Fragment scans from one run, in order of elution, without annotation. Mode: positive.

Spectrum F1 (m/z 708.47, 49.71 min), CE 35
595.54 100
596.54 36
597.58 7

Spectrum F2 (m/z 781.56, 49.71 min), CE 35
345.46 37
443.05 28
501.70 68
502.64 100
518.50 49
544.16 29
571.35 29
596.76 44
597.91 37
599.50 53
651.62 40
669.61 58
690.48 36
749.13 39

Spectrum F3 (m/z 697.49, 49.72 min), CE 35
597.68 9
599.45 100
600.51 23

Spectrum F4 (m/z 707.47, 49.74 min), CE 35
317.33 5
595.51 100
596.52 20

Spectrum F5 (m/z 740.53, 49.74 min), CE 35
306.37 15
337.39 4
595.50 44
596.49 19
597.56 7
599.49 100
600.52 27

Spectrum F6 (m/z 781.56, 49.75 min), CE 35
302.20 38
487.51 39
502.57 100
518.51 56
570.29 36
596.52 63
597.75 77
599.70 50
697.52 49
711.86 56
718.07 36
762.45 43
763.46 58
764.89 42

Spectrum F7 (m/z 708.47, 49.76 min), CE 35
595.49 100
596.54 34
597.61 7

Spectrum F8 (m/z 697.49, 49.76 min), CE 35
597.46 7
598.78 11
599.53 100
600.57 24
679.25 4

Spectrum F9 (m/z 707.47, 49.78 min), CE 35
595.50 100
596.59 21

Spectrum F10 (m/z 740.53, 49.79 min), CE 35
306.46 16
337.47 7
595.50 38
596.52 18
597.50 6
599.45 100
600.53 30

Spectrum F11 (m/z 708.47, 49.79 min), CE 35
595.52 100
596.49 33
597.53 8

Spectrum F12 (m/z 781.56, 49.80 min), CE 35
262.81 41
375.40 31
473.43 52
500.48 79
502.60 89
553.79 100
599.69 31
669.64 42
707.32 52
708.05 35
730.46 30
732.06 46
760.18 36
763.56 46

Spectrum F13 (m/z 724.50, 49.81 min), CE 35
595.46 100
613.53 11
707.39 23

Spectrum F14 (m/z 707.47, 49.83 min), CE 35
595.53 100
596.63 22

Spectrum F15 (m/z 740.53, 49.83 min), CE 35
306.46 17
337.38 8
595.44 46
596.49 25
597.62 9
599.52 100
600.55 35

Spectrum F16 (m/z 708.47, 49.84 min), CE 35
595.52 100
596.52 32
597.63 6

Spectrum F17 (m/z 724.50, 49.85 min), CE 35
595.49 100
613.62 8
707.33 23

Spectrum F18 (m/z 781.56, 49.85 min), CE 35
235.57 52
442.20 38
457.50 38
500.46 87
518.42 52
519.38 81
520.67 33
553.66 100
595.20 44
598.13 30
633.83 31
649.19 37
708.06 44
748.40 41

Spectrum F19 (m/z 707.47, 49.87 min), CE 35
595.51 100
596.65 17

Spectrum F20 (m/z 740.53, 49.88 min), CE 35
306.38 16
337.41 6
595.46 42
596.48 21
597.46 8
599.51 100
600.51 31

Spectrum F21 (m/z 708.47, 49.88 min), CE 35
595.48 100
596.54 35
597.61 6

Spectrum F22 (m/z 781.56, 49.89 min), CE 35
500.40 100
502.33 54
518.58 39
519.36 39
520.59 33
595.58 79
596.60 27
598.67 35
599.46 52
652.90 41
679.73 68
682.69 36
736.85 35
744.60 38

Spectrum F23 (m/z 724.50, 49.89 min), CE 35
595.44 100
613.38 10
707.40 21

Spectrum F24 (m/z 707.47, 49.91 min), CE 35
595.48 100
596.60 20

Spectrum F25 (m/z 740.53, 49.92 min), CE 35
306.36 16
337.43 9
595.48 54
596.42 22
597.52 12
599.50 100
600.61 32

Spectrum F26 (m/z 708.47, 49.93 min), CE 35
595.54 100
596.51 37
597.52 6

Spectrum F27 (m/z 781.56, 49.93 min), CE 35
352.84 27
375.75 47
482.16 23
500.54 47
502.51 32
595.71 57
596.72 37
599.63 83
701.52 25
708.26 100
709.56 25
710.52 50
727.17 24
731.24 77

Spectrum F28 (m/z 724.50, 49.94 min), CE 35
595.44 100
613.45 9
706.82 5
707.53 17

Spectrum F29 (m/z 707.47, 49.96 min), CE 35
595.52 100
596.57 24

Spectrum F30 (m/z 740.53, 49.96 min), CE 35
306.32 21
337.46 9
595.49 54
596.55 24
597.52 8
599.46 100
600.53 28

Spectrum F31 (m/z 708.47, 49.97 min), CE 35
595.54 100
596.53 38
597.50 5

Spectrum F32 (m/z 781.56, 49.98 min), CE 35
478.38 27
495.72 23
500.39 52
502.65 100
518.15 52
520.56 34
553.56 35
599.47 22
667.22 18
684.75 18
715.55 25
730.13 37
744.44 18
762.95 67

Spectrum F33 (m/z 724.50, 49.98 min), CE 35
595.47 100
613.49 5
707.43 25

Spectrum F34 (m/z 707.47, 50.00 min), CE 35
595.50 100
596.64 17

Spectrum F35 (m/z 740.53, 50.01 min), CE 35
306.39 26
337.41 9
595.44 60
596.55 24
597.58 7
599.52 100
600.51 30

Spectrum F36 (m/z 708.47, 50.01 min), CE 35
595.51 100
596.52 30
597.66 5

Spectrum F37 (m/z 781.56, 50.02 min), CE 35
317.44 58
431.36 33
502.30 100
518.39 38
520.43 59
521.35 32
522.34 30
556.08 31
595.34 59
598.50 29
599.42 64
667.47 37
710.67 59
744.44 55

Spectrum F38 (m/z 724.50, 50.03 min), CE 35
595.53 100
613.68 5
706.90 5
707.52 22

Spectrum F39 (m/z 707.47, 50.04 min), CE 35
595.53 100
596.54 21

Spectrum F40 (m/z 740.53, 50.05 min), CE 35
306.46 22
337.30 10
595.45 56
596.47 23
597.55 11
599.52 100
600.60 33

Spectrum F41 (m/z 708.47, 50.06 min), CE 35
595.53 100
596.54 32
597.60 5

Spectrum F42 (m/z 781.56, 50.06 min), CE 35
500.44 100
502.38 46
503.55 82
504.23 34
521.29 30
651.52 42
669.41 91
685.67 36
697.50 31
707.84 72
745.58 27
748.64 50
762.49 34
763.43 48

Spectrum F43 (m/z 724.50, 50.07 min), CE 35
595.50 100
613.50 7
707.34 24

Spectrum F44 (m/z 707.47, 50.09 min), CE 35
317.38 4
595.49 100
596.55 19

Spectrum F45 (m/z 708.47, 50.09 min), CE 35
595.50 100
596.50 32
597.57 6

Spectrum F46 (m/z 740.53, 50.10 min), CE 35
306.42 29
337.52 14
595.51 68
596.55 25
597.54 12
599.44 100
600.54 33

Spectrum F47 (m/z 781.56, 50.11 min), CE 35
235.24 29
376.00 33
427.54 38
500.51 84
501.81 40
502.61 100
518.63 42
570.12 35
571.97 41
595.32 80
597.52 29
599.62 79
639.29 46
745.73 69

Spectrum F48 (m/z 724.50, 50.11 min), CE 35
595.48 100
613.56 6
706.96 7
707.57 19

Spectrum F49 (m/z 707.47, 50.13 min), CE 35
595.53 100
596.51 21

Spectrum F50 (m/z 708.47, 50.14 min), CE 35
595.53 100
596.55 33
597.56 5

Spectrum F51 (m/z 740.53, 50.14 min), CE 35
306.32 30
317.22 5
337.33 14
595.46 65
596.51 31
597.55 11
599.53 100
600.60 33
707.50 5

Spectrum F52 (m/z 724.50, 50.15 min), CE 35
595.42 100
613.49 6
707.40 25

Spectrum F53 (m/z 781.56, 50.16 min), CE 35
431.31 66
442.49 42
502.44 60
518.56 82
534.14 48
547.71 43
596.49 44
641.45 51
671.50 42
684.09 100
727.13 41
728.33 53
761.37 45
762.55 47

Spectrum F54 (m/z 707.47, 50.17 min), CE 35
595.49 100
596.57 15

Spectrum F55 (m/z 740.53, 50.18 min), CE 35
306.33 37
337.26 14
595.51 77
596.50 30
597.58 15
599.47 100
600.57 28

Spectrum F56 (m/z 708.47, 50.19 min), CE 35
595.50 100
596.52 34
597.54 6

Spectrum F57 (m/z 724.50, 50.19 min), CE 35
595.46 100
707.49 20

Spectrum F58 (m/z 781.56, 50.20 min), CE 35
473.40 43
478.45 30
500.52 59
502.56 100
518.32 47
519.54 22
541.96 27
552.53 24
599.49 38
618.34 40
681.54 42
711.49 25
761.44 23
763.47 35

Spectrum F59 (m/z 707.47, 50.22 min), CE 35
595.51 100
596.63 20

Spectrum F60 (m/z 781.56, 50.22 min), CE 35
377.89 34
423.61 50
500.65 60
502.43 100
520.67 37
549.77 26
597.72 59
615.60 35
637.68 34
721.36 30
730.89 23
748.80 39
763.11 25
763.72 67

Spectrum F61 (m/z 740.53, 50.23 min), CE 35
306.37 38
337.42 15
595.48 84
596.51 36
597.52 11
599.47 100
600.53 30
707.52 5

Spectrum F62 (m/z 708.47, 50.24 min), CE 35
317.26 4
595.52 100
596.51 31
597.64 4

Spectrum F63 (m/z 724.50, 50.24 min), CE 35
595.49 100
613.58 5
707.18 17
707.78 6

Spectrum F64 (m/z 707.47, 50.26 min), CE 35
317.31 4
595.50 100
596.52 21

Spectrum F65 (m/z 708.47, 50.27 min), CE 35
595.53 100
596.52 37
597.55 6

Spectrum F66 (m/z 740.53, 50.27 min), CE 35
306.35 47
337.28 14
595.44 75
596.48 34
597.53 16
599.51 100
600.59 29
707.45 6
722.42 5

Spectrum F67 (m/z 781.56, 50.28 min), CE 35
380.15 44
500.45 86
502.50 78
518.44 100
519.39 34
520.67 54
530.35 30
595.76 56
651.72 61
654.56 22
678.38 25
707.75 26
744.72 35
761.41 54

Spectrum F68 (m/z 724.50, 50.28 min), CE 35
595.49 100
613.48 6
707.43 23

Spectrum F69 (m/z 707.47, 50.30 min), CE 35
595.49 100
596.52 20

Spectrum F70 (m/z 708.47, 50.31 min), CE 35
595.50 100
596.53 37
597.67 6

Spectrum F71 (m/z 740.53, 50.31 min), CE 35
306.27 52
337.37 23
595.49 100
596.58 40
597.53 17
598.90 14
599.51 83
600.50 32
627.20 4
722.07 7

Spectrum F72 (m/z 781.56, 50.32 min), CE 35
373.40 36
387.54 37
500.35 81
502.21 100
503.36 54
519.76 38
553.16 85
595.57 52
600.42 26
624.18 26
638.43 34
670.40 46
697.65 44
728.55 41

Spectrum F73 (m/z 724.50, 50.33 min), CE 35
595.48 100
613.47 5
707.53 20

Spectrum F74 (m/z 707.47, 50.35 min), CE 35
317.36 4
595.52 100
596.49 19

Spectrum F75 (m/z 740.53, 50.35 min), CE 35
306.47 47
317.44 5
337.28 20
595.49 100
596.45 40
597.54 12
598.94 14
599.55 85
600.52 36

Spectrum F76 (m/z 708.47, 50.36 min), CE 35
595.54 100
596.51 40
597.58 6

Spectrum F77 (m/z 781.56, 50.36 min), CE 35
236.39 23
254.46 21
500.35 53
502.32 100
518.38 54
520.45 38
536.19 36
554.63 48
623.70 46
670.81 21
679.68 29
710.89 36
714.43 34
764.17 23

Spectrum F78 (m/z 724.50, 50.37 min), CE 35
595.51 100
613.45 4
707.43 21

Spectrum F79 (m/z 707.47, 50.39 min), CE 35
595.49 100
596.49 18

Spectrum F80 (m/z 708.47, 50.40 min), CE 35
595.54 100
596.52 36
597.63 6

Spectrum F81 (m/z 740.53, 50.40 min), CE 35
306.37 52
317.38 6
337.28 19
595.47 93
596.49 38
597.44 15
599.43 100
600.58 30
721.75 5

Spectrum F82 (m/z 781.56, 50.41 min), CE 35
351.52 29
386.48 26
500.18 50
502.48 100
503.58 54
520.68 36
591.22 30
598.61 23
662.97 47
667.66 23
717.24 31
744.99 41
762.48 56
763.52 33

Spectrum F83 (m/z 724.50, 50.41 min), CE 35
595.45 100
613.59 5
707.37 23

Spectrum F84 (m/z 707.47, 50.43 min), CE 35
595.48 100
596.55 21

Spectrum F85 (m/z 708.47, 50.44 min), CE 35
317.32 5
595.47 100
596.50 37
597.52 7

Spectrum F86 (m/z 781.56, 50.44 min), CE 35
347.40 26
500.41 100
501.23 25
502.41 37
518.92 33
521.26 52
544.44 21
553.73 39
555.57 25
595.51 43
597.46 35
710.13 31
713.65 34
763.27 53

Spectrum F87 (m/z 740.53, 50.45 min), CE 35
306.41 53
337.40 23
595.44 100
596.47 39
597.42 13
598.65 6
599.59 79
600.66 26

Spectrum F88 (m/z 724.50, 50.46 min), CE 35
595.45 100
613.59 4
707.42 23

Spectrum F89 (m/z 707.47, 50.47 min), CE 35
595.51 100
596.56 17

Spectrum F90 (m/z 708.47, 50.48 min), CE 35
595.51 100
596.51 36
597.56 6

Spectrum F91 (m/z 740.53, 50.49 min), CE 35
306.38 56
337.43 18
595.47 100
596.46 34
597.46 14
598.78 7
599.53 69
600.61 22

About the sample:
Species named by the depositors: Glycine max
Instrument: LTQ-FT (Thermo Fisher Scientific)
This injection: organism: Glycine max; tissue: green seed; cultivar: Tanbakuro
Study: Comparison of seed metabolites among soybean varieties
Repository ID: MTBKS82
